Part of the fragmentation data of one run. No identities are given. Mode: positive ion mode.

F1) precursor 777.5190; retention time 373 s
123.0401 (5), 309.2554 (9), 325.2486 (40), 326.2496 (9), 335.2341 (7), 353.2428 (15), 355.2582 (16), 356.2637 (6), 371.2531 (100), 372.2564 (28), 373.2665 (20), 374.2714 (5), 389.2634 (15), 391.2791 (5)

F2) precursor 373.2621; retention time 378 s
147.1145 (6), 268.2603 (100), 269.2629 (18)

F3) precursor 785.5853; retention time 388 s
337.2496 (5), 339.2646 (10), 355.2608 (17), 356.2632 (8), 357.2754 (100), 358.2790 (27), 373.2695 (10), 374.2731 (4)

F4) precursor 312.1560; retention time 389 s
105.0326 (49), 131.0480 (13), 141.0685 (51), 142.0715 (6), 149.0580 (100), 161.0580 (4), 169.0629 (78), 170.0675 (9), 197.0582 (22), 199.0729 (17), 227.0678 (36)

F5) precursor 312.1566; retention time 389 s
103.0528 (6), 105.0325 (59), 112.0752 (5), 131.0479 (19), 138.0905 (5), 141.0686 (73), 142.0717 (9), 149.0584 (93), 161.0584 (7), 169.0632 (100), 170.0671 (12), 197.0579 (26), 199.0732 (24), 227.0681 (40)

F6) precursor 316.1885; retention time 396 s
86.0963 (9), 105.0325 (58), 106.0367 (6), 112.0747 (9), 135.0430 (100), 136.0466 (8), 149.0587 (96), 150.0614 (13), 168.1366 (4), 187.0730 (4), 194.1521 (4), 213.0875 (6), 316.1872 (5)

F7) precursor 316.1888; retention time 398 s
81.0699 (4), 86.0964 (9), 105.0327 (37), 112.0752 (16), 135.0430 (100), 136.0460 (8), 149.0587 (77), 150.0623 (12), 168.1389 (5), 187.0745 (6), 194.1520 (9), 213.0907 (6), 231.1002 (5), 316.1899 (6)

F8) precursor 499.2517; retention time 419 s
104.1081 (20), 123.0415 (32), 123.0800 (28), 137.0570 (19), 137.0953 (13), 165.0534 (15), 179.0681 (20), 179.1033 (18), 181.0857 (13), 184.0732 (100), 195.0999 (18), 209.0784 (22), 237.1080 (23), 253.1026 (15)

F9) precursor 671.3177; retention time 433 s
123.0417 (20), 137.0569 (16), 181.0837 (13), 183.0634 (10), 195.0997 (13), 197.0787 (16), 209.0808 (17), 253.1071 (11), 255.1235 (10), 327.1414 (26), 329.1565 (35), 330.1613 (10), 365.1366 (100), 366.1428 (29)

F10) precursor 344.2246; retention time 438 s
86.0985 (9), 105.0340 (32), 112.0770 (10), 135.0449 (100), 136.0473 (7), 163.0767 (22), 222.1861 (5), 344.2242 (20)

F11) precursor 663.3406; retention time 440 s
123.0416 (6), 137.0575 (4), 179.0691 (3), 181.0873 (3), 195.0999 (3), 209.0793 (6), 237.1132 (3), 323.1485 (3), 365.1382 (4), 543.3904 (5), 563.4063 (3), 661.4034 (7), 661.4449 (5), 663.3418 (100)

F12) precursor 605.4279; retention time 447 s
123.0414 (5), 123.0813 (4), 133.0865 (5), 181.0856 (5), 197.0797 (4), 211.0937 (5), 237.1105 (3), 255.1215 (5), 271.1204 (4), 325.1670 (4), 329.1575 (3), 603.2966 (5), 603.3500 (4), 605.4283 (100)

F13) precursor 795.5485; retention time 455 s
123.0426 (4), 123.0800 (2), 133.0876 (2), 137.0579 (3), 169.0860 (2), 181.0840 (2), 193.1209 (2), 195.1001 (3), 197.0790 (2), 209.0782 (3), 211.0950 (2), 403.1966 (2), 415.1959 (2), 795.5498 (100)

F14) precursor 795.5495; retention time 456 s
123.0441 (2), 123.0817 (1), 137.0567 (1), 181.0839 (2), 195.1013 (1), 197.0780 (2), 207.1019 (1), 209.0796 (2), 211.0928 (2), 237.1119 (1), 271.1171 (1), 323.1454 (1), 387.2019 (1), 795.5497 (100)

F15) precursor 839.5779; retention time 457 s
123.0429 (2), 123.0817 (2), 137.0570 (2), 181.0847 (1), 195.1010 (1), 197.0772 (2), 209.0802 (2), 255.1221 (1), 267.1232 (1), 295.1507 (1), 357.1561 (1), 397.1905 (1), 837.4498 (1), 839.5773 (100)

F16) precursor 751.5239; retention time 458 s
97.0653 (1), 123.0405 (2), 137.0581 (1), 137.0975 (1), 181.0834 (1), 195.1013 (1), 197.0794 (1), 209.0789 (1), 223.0947 (1), 255.1233 (1), 341.1627 (1), 415.1950 (1), 749.4894 (1), 751.5229 (100)

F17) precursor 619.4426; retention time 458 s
123.0420 (1), 123.0841 (1), 181.0860 (1), 211.0943 (1), 331.9558 (2), 393.9760 (1), 413.9850 (1), 415.9738 (2), 475.9955 (3), 477.9937 (4), 540.0109 (9), 558.0176 (2), 617.4189 (1), 619.4432 (100)

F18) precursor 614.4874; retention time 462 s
85.1020 (20), 89.0608 (49), 123.0427 (26), 133.0866 (100), 177.1138 (76), 181.0854 (18), 209.0792 (18), 221.1395 (19), 223.0938 (17), 295.1174 (17), 311.1423 (18), 597.4619 (30), 611.3766 (18), 614.4782 (18)

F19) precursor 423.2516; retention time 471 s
134.9850 (20), 152.9956 (40), 162.9801 (36), 180.9903 (100), 199.0012 (9), 237.0536 (5)

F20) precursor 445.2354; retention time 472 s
179.0679 (9), 259.0348 (6), 315.0981 (7), 333.1079 (5), 389.1718 (9), 443.3362 (100), 445.2340 (21)

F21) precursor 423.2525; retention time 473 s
123.0811 (4), 134.9847 (19), 152.9950 (33), 162.9798 (39), 180.9902 (100), 199.0015 (8), 237.0543 (6), 237.1109 (4)

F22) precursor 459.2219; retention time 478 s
97.0651 (4), 123.0412 (18), 123.0804 (4), 165.0911 (5), 181.0863 (5), 197.0787 (5), 255.1231 (8), 457.3520 (100)

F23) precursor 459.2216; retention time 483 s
97.0658 (6), 99.0439 (5), 123.0415 (14), 123.0835 (6), 137.0569 (12), 139.0733 (7), 181.0832 (5), 183.0652 (7), 197.0799 (10), 237.1103 (6), 255.1225 (7), 269.1360 (8), 271.1199 (5), 457.3518 (100)

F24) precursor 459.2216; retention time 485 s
123.0422 (15), 123.0793 (10), 137.0585 (16), 141.0931 (6), 165.0916 (8), 181.0825 (12), 183.0641 (13), 195.0989 (7), 197.0801 (12), 237.1144 (6), 255.1181 (12), 256.1236 (7), 269.1373 (10), 457.3511 (100)

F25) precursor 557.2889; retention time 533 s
123.0411 (100), 123.0795 (57), 137.0562 (25), 181.0832 (53), 193.0834 (37), 195.0978 (38), 197.0796 (34), 209.0785 (33), 223.0965 (25), 251.1262 (24), 267.1178 (25), 293.1698 (23), 295.1531 (30), 557.2847 (23)

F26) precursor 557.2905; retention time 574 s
123.0410 (100), 137.0574 (62), 181.0829 (76), 195.1003 (45), 197.0790 (57), 209.0770 (55), 223.0950 (37), 237.1080 (70), 251.1257 (37), 255.1207 (34), 267.1182 (31), 295.1474 (34), 311.1447 (39), 313.1602 (38)

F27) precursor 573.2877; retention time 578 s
123.0417 (100), 137.0571 (43), 181.0836 (59), 197.0792 (71), 237.1098 (45), 255.1209 (65), 267.1209 (39), 269.1344 (29), 311.1454 (29), 313.1627 (46), 323.1451 (32), 329.1567 (87), 571.4681 (74), 573.2940 (30)

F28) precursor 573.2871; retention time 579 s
123.0416 (100), 137.0569 (52), 179.0672 (25), 181.0822 (47), 195.0989 (44), 197.0806 (61), 209.0785 (31), 237.1103 (41), 251.1246 (26), 255.1200 (47), 311.1466 (29), 313.1610 (25), 329.1569 (53), 571.4683 (73)

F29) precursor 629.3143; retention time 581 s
123.0420 (47), 181.0825 (55), 193.0831 (36), 195.0993 (41), 197.0775 (43), 209.0783 (47), 235.1312 (34), 237.1094 (42), 255.1191 (51), 311.1467 (39), 313.1606 (31), 325.1615 (43), 329.1586 (100), 627.4935 (33)

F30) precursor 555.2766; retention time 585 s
123.0418 (100), 123.0814 (45), 137.0562 (56), 181.0833 (94), 195.0975 (53), 197.0786 (41), 209.0788 (40), 223.0939 (42), 237.1094 (38), 251.1235 (58), 255.1213 (53), 295.1138 (45), 295.1514 (56), 552.6353 (70)

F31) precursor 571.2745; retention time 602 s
123.0412 (100), 123.0795 (39), 137.0570 (48), 181.0829 (80), 195.0997 (60), 197.0786 (77), 209.0789 (47), 237.1106 (56), 255.1194 (57), 267.1195 (39), 295.1532 (40), 311.1433 (46), 329.1547 (68), 569.2947 (38)

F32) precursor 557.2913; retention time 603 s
123.0411 (100), 123.0804 (39), 137.0579 (55), 179.1045 (39), 181.0842 (79), 195.0998 (58), 197.0769 (69), 209.0765 (65), 237.1089 (47), 255.1207 (52), 295.1498 (44), 311.1471 (46), 555.3063 (46), 557.2962 (56)

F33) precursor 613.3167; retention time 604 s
123.0411 (100), 137.0569 (59), 179.0679 (50), 181.0830 (57), 195.0979 (70), 197.0777 (48), 209.0787 (64), 237.1101 (63), 255.1198 (50), 295.1516 (46), 311.1449 (46), 313.1631 (40), 329.1562 (72), 341.1569 (50)

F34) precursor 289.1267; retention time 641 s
95.0856 (10), 97.0655 (16), 107.0852 (17), 109.0652 (13), 119.0852 (16), 121.1001 (11), 123.0803 (22), 125.0955 (14), 133.1018 (9), 135.1133 (10), 137.0968 (9), 139.1110 (15), 169.0859 (12), 289.1244 (100)

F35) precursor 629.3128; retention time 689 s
97.0654 (33), 123.0418 (39), 123.0810 (48), 124.0861 (38), 137.0576 (38), 139.0744 (28), 181.0838 (37), 197.0781 (36), 209.0796 (34), 255.1202 (37), 295.1510 (27), 311.1449 (29), 323.1442 (28), 329.1573 (100)

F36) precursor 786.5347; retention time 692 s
123.0409 (7), 124.0868 (100), 125.0876 (10), 181.0838 (6), 195.1023 (5), 197.0783 (6), 495.2655 (31), 496.2681 (9), 551.3315 (34), 552.3329 (18), 607.3937 (41), 608.3956 (23), 663.4538 (31), 664.4604 (16)

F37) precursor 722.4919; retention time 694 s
123.0410 (14), 123.0803 (14), 329.1583 (13), 439.2042 (19), 495.2667 (100), 496.2703 (33), 551.3290 (93), 552.3349 (39), 607.3915 (96), 608.3972 (41), 663.4534 (52), 664.4591 (24), 685.4345 (34), 686.4396 (11)

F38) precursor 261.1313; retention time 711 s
123.0787 (10), 126.0618 (5), 259.1147 (24), 261.1320 (100)

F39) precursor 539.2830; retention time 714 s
123.0426 (10), 123.0798 (6), 124.0859 (5), 181.0841 (9), 195.0995 (6), 209.0797 (5), 237.1116 (7), 281.2947 (17), 282.2805 (100), 283.2827 (14), 295.1518 (6), 299.3057 (14), 537.2612 (7), 539.2854 (6)

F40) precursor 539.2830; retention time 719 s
123.0423 (40), 179.0687 (15), 181.0846 (31), 193.0850 (21), 195.0990 (16), 209.0795 (23), 237.1105 (34), 279.1191 (19), 281.2959 (16), 282.2798 (100), 283.2815 (21), 295.1531 (34), 299.3049 (25), 537.2856 (15)

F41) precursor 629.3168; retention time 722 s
123.0427 (55), 137.0573 (39), 181.0831 (44), 195.0989 (33), 197.0774 (31), 209.0795 (47), 237.1098 (31), 255.1202 (49), 267.1194 (25), 309.1329 (25), 313.1623 (27), 323.1469 (28), 329.1593 (100), 341.1582 (33)

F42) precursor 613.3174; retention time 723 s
123.0417 (100), 137.0569 (48), 181.0837 (51), 193.0840 (36), 195.1012 (42), 197.0794 (42), 209.0812 (37), 237.1095 (56), 253.1040 (36), 255.1183 (42), 295.1532 (54), 311.1467 (42), 329.1566 (92), 341.1599 (46)

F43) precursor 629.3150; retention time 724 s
123.0421 (75), 137.0576 (47), 181.0840 (43), 193.0845 (34), 195.1007 (37), 197.0797 (44), 209.0784 (31), 237.1104 (41), 253.1071 (30), 255.1221 (33), 295.1516 (32), 323.1485 (39), 329.1569 (100), 341.1569 (44)

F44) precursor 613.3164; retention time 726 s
123.0423 (100), 137.0572 (46), 181.0830 (52), 183.0641 (38), 195.0998 (42), 197.0771 (40), 209.0784 (54), 223.0945 (43), 237.1097 (50), 255.1192 (47), 295.1514 (57), 311.1472 (38), 313.1638 (45), 329.1576 (79)

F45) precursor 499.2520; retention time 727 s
123.0420 (100), 137.0569 (42), 179.0682 (35), 181.0838 (73), 193.0836 (47), 195.0992 (56), 197.0789 (62), 209.0794 (60), 223.0946 (37), 235.1299 (35), 237.1090 (62), 255.1216 (44), 295.1528 (36), 499.2536 (45)

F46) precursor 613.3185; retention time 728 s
123.0418 (100), 137.0580 (70), 181.0836 (73), 197.0793 (48), 209.0794 (52), 223.0941 (42), 255.1220 (45), 267.1195 (36), 295.1526 (50), 309.1681 (43), 311.1463 (58), 313.1636 (52), 329.1570 (79), 341.1563 (44)

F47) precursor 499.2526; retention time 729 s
123.0420 (100), 137.0566 (42), 181.0849 (65), 193.0842 (35), 195.1004 (35), 197.0797 (57), 209.0802 (61), 223.0962 (36), 237.1092 (56), 251.1241 (37), 255.1202 (36), 267.1212 (47), 295.1530 (46), 499.2570 (35)

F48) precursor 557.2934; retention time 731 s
123.0412 (83), 137.0579 (55), 181.0839 (100), 193.0856 (37), 195.0998 (56), 197.0785 (66), 209.0793 (71), 223.0942 (40), 237.1105 (71), 255.1195 (50), 267.1218 (42), 295.1550 (36), 311.1482 (35), 313.1667 (34)

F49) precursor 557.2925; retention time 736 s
123.0417 (90), 137.0583 (56), 181.0840 (100), 195.0996 (46), 197.0787 (54), 209.0787 (42), 223.0946 (40), 237.1109 (56), 251.1262 (40), 255.1218 (58), 267.1221 (45), 295.1528 (51), 329.1597 (36), 557.2911 (39)

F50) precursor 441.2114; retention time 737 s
123.0426 (100), 137.0586 (31), 163.0753 (34), 177.0891 (35), 179.0671 (36), 181.0848 (50), 195.1029 (42), 209.0796 (46), 223.0949 (33), 235.1316 (50), 237.1101 (61), 255.1210 (35), 267.1230 (38), 439.2365 (34)

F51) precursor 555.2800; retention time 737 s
123.0421 (100), 137.0582 (37), 179.0676 (35), 181.0835 (65), 193.0845 (36), 195.0986 (39), 197.0789 (49), 209.0790 (49), 223.0959 (41), 237.1103 (59), 251.1257 (38), 253.1047 (34), 309.1705 (39), 552.6357 (44)

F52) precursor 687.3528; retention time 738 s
123.0424 (53), 137.0582 (37), 181.0842 (28), 197.0788 (41), 209.0802 (48), 211.0942 (27), 237.1104 (24), 255.1198 (57), 329.1584 (100), 341.1581 (25), 369.1914 (31), 385.1870 (34), 387.2033 (27), 685.4407 (34)

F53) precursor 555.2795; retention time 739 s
123.0420 (100), 137.0571 (48), 181.0840 (81), 195.0986 (72), 197.0781 (48), 209.0803 (39), 235.1306 (35), 237.1104 (69), 255.1205 (35), 267.1223 (36), 295.1535 (35), 311.1468 (43), 552.6365 (72), 553.2782 (36)

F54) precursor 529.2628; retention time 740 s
123.0420 (100), 137.0573 (54), 179.0675 (31), 181.0840 (100), 183.0629 (25), 193.0845 (60), 195.1001 (27), 197.0801 (48), 209.0790 (87), 223.0949 (56), 237.1088 (35), 255.1213 (49), 267.1200 (54), 295.1508 (29)

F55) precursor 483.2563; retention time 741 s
123.0423 (94), 137.0581 (44), 179.0686 (34), 181.0834 (75), 193.0849 (45), 195.0986 (47), 209.0784 (60), 223.0930 (45), 237.1110 (100), 255.1228 (38), 295.1525 (39), 351.1765 (38), 481.2402 (38), 483.2550 (46)

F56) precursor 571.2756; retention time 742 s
123.0424 (100), 137.0583 (49), 181.0841 (86), 195.0997 (47), 197.0789 (58), 209.0786 (65), 237.1096 (67), 251.1293 (40), 255.1217 (43), 267.1195 (42), 295.1543 (40), 311.1471 (53), 325.1623 (44), 329.1571 (82)

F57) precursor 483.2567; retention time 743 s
123.0415 (100), 137.0574 (48), 179.0685 (42), 181.0837 (52), 193.0841 (45), 209.0775 (67), 223.0944 (61), 235.1316 (40), 237.1113 (88), 251.1262 (44), 255.1197 (40), 481.2426 (39), 481.2753 (42), 483.2532 (59)

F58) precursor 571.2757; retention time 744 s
123.0421 (99), 137.0566 (49), 181.0840 (76), 195.0996 (51), 197.0790 (55), 209.0788 (68), 223.0955 (53), 251.1270 (42), 253.1048 (37), 255.1234 (45), 295.1533 (40), 311.1460 (47), 313.1613 (38), 329.1574 (100)

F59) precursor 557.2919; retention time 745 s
123.0425 (100), 137.0576 (52), 177.0902 (42), 181.0835 (65), 195.1007 (61), 197.0791 (47), 209.0802 (45), 223.0950 (37), 237.1105 (53), 251.1250 (36), 255.1209 (51), 295.1508 (58), 311.1470 (43), 313.1619 (55)

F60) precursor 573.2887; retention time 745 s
123.0422 (79), 137.0573 (71), 181.0830 (92), 193.0839 (51), 195.0991 (51), 197.0782 (63), 209.0789 (59), 211.0953 (46), 237.1086 (55), 255.1208 (71), 267.1210 (35), 295.1535 (32), 313.1613 (45), 329.1577 (100)

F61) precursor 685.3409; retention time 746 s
123.0423 (84), 137.0579 (47), 181.0838 (74), 197.0794 (59), 209.0789 (73), 211.0944 (45), 237.1097 (40), 255.1198 (100), 267.1215 (39), 329.1576 (73), 341.1614 (49), 369.1898 (38), 381.1898 (61), 385.1843 (40)

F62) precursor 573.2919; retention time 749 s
123.0421 (95), 179.1056 (29), 181.0844 (60), 195.0993 (53), 197.0792 (63), 209.0788 (39), 223.0944 (36), 237.1107 (50), 253.1064 (33), 255.1197 (49), 267.1211 (36), 295.1540 (34), 311.1466 (39), 329.1577 (100)

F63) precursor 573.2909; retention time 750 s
123.0421 (100), 137.0585 (52), 181.0849 (51), 193.0844 (31), 195.1001 (49), 197.0786 (42), 209.0797 (33), 237.1110 (29), 255.1221 (44), 295.1536 (34), 311.1470 (33), 313.1610 (26), 329.1600 (73), 571.2825 (26)

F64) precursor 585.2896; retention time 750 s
123.0421 (100), 137.0581 (34), 181.0853 (50), 195.0998 (42), 197.0769 (52), 209.0789 (63), 223.0936 (31), 237.1111 (50), 255.1230 (55), 267.1212 (45), 295.1525 (42), 311.1469 (35), 323.1498 (34), 329.1588 (84)

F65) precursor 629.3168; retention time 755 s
123.0417 (100), 137.0578 (56), 181.0844 (57), 195.1016 (41), 197.0795 (47), 209.0795 (68), 223.0933 (44), 237.1103 (66), 255.1212 (54), 267.1208 (35), 311.1489 (35), 313.1645 (35), 323.1480 (35), 329.1591 (93)

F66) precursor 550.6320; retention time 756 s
123.0414 (10), 137.0593 (5), 181.0849 (4), 193.0837 (3), 195.0994 (4), 197.0804 (3), 209.0791 (5), 211.0955 (4), 237.1102 (7), 255.1198 (4), 271.1194 (3), 279.1573 (3), 295.1512 (5), 550.6315 (100)

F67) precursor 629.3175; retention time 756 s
123.0422 (79), 137.0576 (51), 181.0843 (62), 195.1000 (48), 197.0790 (48), 209.0788 (39), 237.1121 (41), 255.1223 (58), 267.1227 (29), 311.1496 (39), 313.1641 (29), 329.1599 (100), 341.1598 (42), 629.3185 (29)

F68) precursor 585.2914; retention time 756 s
123.0418 (100), 137.0571 (53), 181.0853 (53), 195.1000 (50), 197.0777 (50), 209.0791 (70), 237.1123 (46), 255.1223 (40), 295.1540 (39), 313.1637 (50), 323.1502 (44), 325.1626 (39), 329.1577 (99), 341.1581 (45)

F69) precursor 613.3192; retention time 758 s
123.0419 (100), 137.0582 (64), 181.0841 (93), 195.1006 (62), 197.0787 (59), 209.0802 (58), 223.0956 (54), 237.1101 (75), 255.1210 (56), 295.1529 (62), 311.1465 (57), 313.1639 (49), 329.1581 (96), 613.3271 (48)

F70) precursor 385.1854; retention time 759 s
121.0631 (21), 123.0425 (64), 137.0586 (28), 138.0659 (19), 179.0695 (21), 181.0853 (28), 183.0637 (46), 195.1001 (19), 197.0786 (22), 209.0789 (18), 223.0937 (22), 237.1113 (27), 253.1068 (16), 255.1221 (100)

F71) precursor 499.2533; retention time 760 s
123.0421 (100), 137.0588 (65), 179.0696 (42), 181.0852 (78), 193.0883 (33), 195.1004 (47), 197.0795 (35), 209.0794 (62), 223.0937 (51), 235.1335 (45), 237.1108 (66), 255.1222 (62), 267.1224 (34), 295.1530 (43)

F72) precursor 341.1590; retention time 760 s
123.0417 (26), 123.0829 (10), 137.0580 (10), 165.0538 (15), 181.0849 (22), 183.0642 (69), 191.0701 (11), 197.0785 (14), 209.0805 (100), 211.0962 (20), 223.0958 (20), 255.1204 (30), 339.1831 (11), 341.1593 (21)

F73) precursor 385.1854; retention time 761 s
121.0632 (32), 123.0416 (48), 137.0583 (21), 179.0694 (18), 181.0851 (31), 183.0642 (69), 195.1001 (24), 197.0784 (26), 221.1156 (13), 223.0936 (25), 237.1104 (26), 253.1083 (16), 255.1220 (100), 385.1797 (13)

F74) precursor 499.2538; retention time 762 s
123.0418 (100), 137.0584 (45), 179.0689 (31), 181.0838 (81), 193.0841 (43), 195.0993 (37), 209.0797 (50), 223.0956 (33), 235.1307 (29), 237.1104 (61), 251.1291 (34), 255.1208 (52), 295.1551 (35), 499.2549 (28)

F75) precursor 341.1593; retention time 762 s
123.0412 (18), 181.0860 (18), 183.0640 (39), 193.0845 (21), 209.0794 (100), 210.0834 (12), 211.0937 (13), 237.1106 (8), 255.1235 (21), 265.1109 (11), 311.1077 (10), 339.1409 (18), 339.1790 (12), 341.1591 (23)

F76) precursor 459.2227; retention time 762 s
123.0428 (100), 137.0586 (47), 179.0682 (25), 181.0835 (43), 183.0638 (62), 195.1004 (41), 197.0799 (55), 209.0797 (21), 211.0940 (21), 237.1093 (30), 251.1288 (20), 255.1200 (94), 269.1355 (34), 329.1585 (34)

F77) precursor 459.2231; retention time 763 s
123.0419 (100), 137.0571 (40), 165.0553 (29), 179.0688 (24), 181.0840 (50), 183.0655 (47), 193.0835 (23), 195.1005 (23), 197.0802 (43), 211.0950 (20), 255.1224 (71), 269.1344 (25), 329.1556 (21), 457.2458 (22)

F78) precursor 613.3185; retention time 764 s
123.0416 (70), 137.0586 (50), 181.0842 (60), 195.1004 (47), 197.0789 (43), 209.0790 (73), 223.0947 (38), 237.1100 (58), 251.1258 (43), 253.1072 (45), 255.1203 (44), 295.1527 (50), 329.1579 (100), 341.1584 (52)

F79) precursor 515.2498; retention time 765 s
123.0425 (100), 137.0582 (29), 179.0670 (20), 181.0841 (46), 195.1007 (37), 197.0785 (61), 209.0798 (40), 223.0950 (28), 237.1109 (37), 253.1045 (21), 255.1221 (49), 267.1217 (26), 271.1158 (22), 293.1415 (22)

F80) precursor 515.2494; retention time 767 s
123.0427 (100), 137.0583 (40), 181.0835 (79), 183.0629 (40), 193.0842 (36), 195.1000 (40), 197.0780 (73), 209.0793 (76), 237.1116 (54), 253.1425 (33), 255.1213 (56), 267.1208 (32), 325.1598 (32), 513.2665 (40)

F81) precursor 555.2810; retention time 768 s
123.0420 (100), 137.0579 (42), 177.0914 (34), 181.0843 (70), 183.0640 (41), 195.1003 (39), 197.0803 (49), 209.0781 (50), 223.0946 (49), 235.1316 (34), 237.1110 (54), 295.1546 (37), 552.6404 (68), 553.2984 (36)

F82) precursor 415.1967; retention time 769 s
123.0419 (59), 137.0587 (23), 179.0698 (27), 181.0839 (21), 183.0646 (21), 197.0804 (21), 209.0780 (100), 223.0970 (39), 251.0886 (18), 255.1217 (53), 267.1228 (18), 269.1366 (16), 283.1190 (32), 415.2028 (16)

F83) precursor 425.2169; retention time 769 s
123.0419 (100), 177.0920 (33), 179.0673 (52), 181.0853 (49), 183.0623 (35), 193.0841 (36), 195.1024 (44), 209.0786 (64), 223.0942 (69), 235.1304 (36), 237.1108 (79), 255.1230 (37), 295.1534 (55), 423.2067 (41)

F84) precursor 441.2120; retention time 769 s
123.0422 (100), 137.0582 (37), 181.0835 (52), 183.0637 (33), 195.0996 (45), 197.0797 (33), 209.0781 (57), 223.0970 (52), 237.1105 (69), 251.1278 (44), 253.1068 (36), 255.1216 (73), 295.1520 (32), 439.2289 (34)

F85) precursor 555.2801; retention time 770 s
123.0425 (100), 137.0580 (42), 179.0680 (40), 181.0851 (53), 193.0847 (43), 195.1013 (48), 197.0793 (55), 209.0806 (49), 223.0959 (33), 237.1116 (59), 267.1213 (36), 295.1527 (54), 311.1490 (38), 552.6398 (60)

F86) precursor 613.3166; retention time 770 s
123.0424 (100), 137.0594 (43), 181.0856 (72), 183.0646 (45), 195.1011 (45), 197.0791 (64), 209.0798 (55), 237.1118 (87), 255.1227 (46), 295.1529 (44), 311.1476 (59), 313.1640 (54), 329.1588 (85), 341.1613 (47)

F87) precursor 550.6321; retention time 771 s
123.0424 (13), 137.0588 (8), 179.0695 (4), 181.0847 (4), 193.0845 (5), 197.0793 (6), 209.0784 (5), 223.0939 (5), 237.1112 (5), 253.1054 (4), 255.1206 (4), 267.1196 (4), 298.3496 (4), 550.6326 (100)

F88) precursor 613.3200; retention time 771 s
123.0420 (100), 181.0841 (57), 195.1006 (64), 197.0809 (52), 209.0782 (58), 237.1102 (67), 253.1060 (38), 255.1217 (40), 295.1515 (67), 311.1501 (49), 323.1505 (40), 325.1643 (43), 329.1582 (82), 341.1617 (50)

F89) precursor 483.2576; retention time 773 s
123.0419 (94), 137.0594 (48), 177.0887 (38), 179.0697 (40), 181.0828 (60), 195.1003 (49), 197.0795 (40), 209.0788 (58), 223.0947 (41), 235.1307 (42), 237.1104 (100), 251.1263 (48), 255.1220 (44), 295.1514 (47)

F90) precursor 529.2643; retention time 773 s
123.0420 (100), 137.0585 (51), 179.0688 (34), 181.0843 (72), 193.0845 (54), 195.0979 (34), 197.0790 (54), 209.0791 (96), 211.0954 (33), 255.1208 (52), 267.1220 (68), 281.1385 (36), 283.1160 (47), 529.2664 (33)

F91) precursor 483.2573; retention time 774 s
123.0418 (92), 137.0586 (53), 181.0841 (82), 193.0847 (50), 195.1000 (53), 197.0803 (44), 209.0788 (85), 223.0943 (45), 235.1294 (49), 237.1113 (100), 255.1214 (46), 295.1535 (42), 481.2737 (38), 483.2550 (51)

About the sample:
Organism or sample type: Homo sapiens
Mass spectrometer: maXis
Preparation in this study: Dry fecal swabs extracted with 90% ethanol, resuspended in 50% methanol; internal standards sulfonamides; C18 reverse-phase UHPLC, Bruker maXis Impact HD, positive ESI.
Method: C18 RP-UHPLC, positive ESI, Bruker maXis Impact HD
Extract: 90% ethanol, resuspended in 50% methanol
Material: feces (swab extract)
Dataset: feeding study
